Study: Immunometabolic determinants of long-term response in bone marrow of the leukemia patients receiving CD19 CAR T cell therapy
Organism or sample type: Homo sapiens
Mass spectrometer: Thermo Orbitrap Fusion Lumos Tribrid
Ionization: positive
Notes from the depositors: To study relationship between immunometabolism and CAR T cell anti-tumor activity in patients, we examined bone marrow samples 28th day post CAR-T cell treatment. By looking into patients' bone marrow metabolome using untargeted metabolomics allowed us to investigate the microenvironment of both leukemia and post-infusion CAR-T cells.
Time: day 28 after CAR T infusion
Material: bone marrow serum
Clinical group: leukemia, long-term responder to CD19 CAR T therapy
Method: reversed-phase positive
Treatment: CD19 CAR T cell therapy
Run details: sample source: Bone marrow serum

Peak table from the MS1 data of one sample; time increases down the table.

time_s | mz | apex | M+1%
705 | 820.576 | 9.6e5 | -
705 | 785.547 | 9.1e5 | -
705 | 774.343 | 8.1e5 | -
706 | 279.232 | 3.4e6 | 24
706 | 640.551 | 2.9e6 | 43
706 | 651.413 | 8.3e5 | -
706 | 612.520 | 2.9e6 | 39
706 | 297.243 | 1.2e6 | -
706 | 765.335 | 1.1e6 | -
706 | 748.520 | 8.6e5 | -
706 | 512.286 | 8.2e5 | -
707 | 178.288 | 2.3e6 | -
707 | 652.412 | 1.2e6 | 46
707 | 777.146 | 9.1e5 | -
708 | 776.745 | 8.6e5 | -
709 | 165.113 | 1.7e6 | -
709 | 560.475 | 1.1e6 | -
709 | 620.525 | 1.0e6 | -
709 | 1194.817 | 1.9e6 | 95
709 | 392.265 | 9.3e5 | -
709 | 435.347 | 9.3e5 | -
710 | 557.457 | 2.1e6 | 38
710 | 779.542 | 9.1e5 | -
710 | 592.494 | 8.3e5 | -
711 | 146.980 | 5.8e6 | -
711 | 502.338 | 8.8e5 | -
712 | 178.290 | 2.3e6 | -
713 | 731.507 | 9.5e5 | -
714 | 178.288 | 2.3e6 | -
714 | 432.296 | 1.2e6 | -
714 | 670.440 | 1.4e6 | 41
715 | 330.228 | 1.3e6 | -
715 | 536.165 | 1.0e6 | 42
715 | 625.382 | 1.0e6 | -
715 | 519.402 | 1.4e6 | 34
716 | 473.318 | 2.3e6 | 35
716 | 518.375 | 1.5e6 | -
716 | 423.252 | 1.3e6 | -
716 | 520.312 | 9.4e5 | -
717 | 934.640 | 3.2e6 | 46
717 | 516.317 | 8.6e5 | -
717 | 788.552 | 8.1e5 | -
719 | 462.306 | 1.3e6 | -
719 | 488.322 | 9.9e5 | -
720 | 504.360 | 4.3e6 | 32
720 | 459.302 | 2.8e6 | 28
720 | 476.325 | 8.2e5 | -
720 | 774.538 | 8.1e5 | -
722 | 386.254 | 1.2e6 | -
722 | 489.313 | 1.4e6 | -
723 | 534.370 | 1.6e6 | -
724 | 100.011 | 4.9e6 | -
724 | 684.203 | 9.8e5 | 70
725 | 281.248 | 2.1e6 | 19
725 | 299.258 | 1.9e6 | 23
725 | 642.566 | 1.5e6 | 48
725 | 597.508 | 1.1e6 | -
727 | 100.011 | 3.5e6 | -
727 | 568.427 | 9.4e5 | -
728 | 178.290 | 1.8e6 | -
729 | 112.018 | 2.6e6 | -
729 | 178.288 | 2.4e6 | -
729 | 614.535 | 2.0e6 | 42
729 | 578.486 | 1.4e6 | -
729 | 926.605 | 1.0e6 | 72
730 | 736.543 | 3.6e6 | -
730 | 706.496 | 2.9e6 | 58
730 | 924.269 | 2.7e6 | 80
730 | 608.395 | 2.5e6 | -
730 | 1370.955 | 2.0e6 | 119
730 | 1342.924 | 9.0e5 | 104
730 | 510.488 | 1.0e6 | 32
731 | 111.020 | 5.8e6 | -
731 | 551.328 | 1.8e6 | 41
731 | 850.251 | 4.2e6 | -
731 | 852.250 | 3.3e6 | 46
731 | 737.546 | 1.8e6 | 30
731 | 878.282 | 1.4e6 | -
731 | 666.464 | 1.4e6 | -
731 | 495.265 | 1.1e6 | 36
731 | 721.506 | 9.4e5 | 59
731 | 927.268 | 9.1e5 | 66
732 | 851.251 | 3.7e6 | -
732 | 597.449 | 1.7e6 | 38
732 | 879.282 | 1.3e6 | 84
732 | 324.326 | 8.6e5 | -
733 | 111.092 | 8.7e5 | -
735 | 730.245 | 4.2e6 | 75
735 | 430.380 | 3.6e6 | 33
735 | 355.070 | 1.5e6 | 37
735 | 429.089 | 1.2e6 | -
735 | 371.101 | 1.1e6 | -
735 | 445.120 | 8.9e5 | -
736 | 659.482 | 1.5e6 | 89
736 | 703.508 | 1.2e6 | 73
736 | 725.521 | 9.1e5 | 72
736 | 178.291 | 1.5e6 | -
736 | 637.469 | 1.4e6 | 71
736 | 681.996 | 9.6e5 | -
737 | 429.373 | 2.4e6 | -
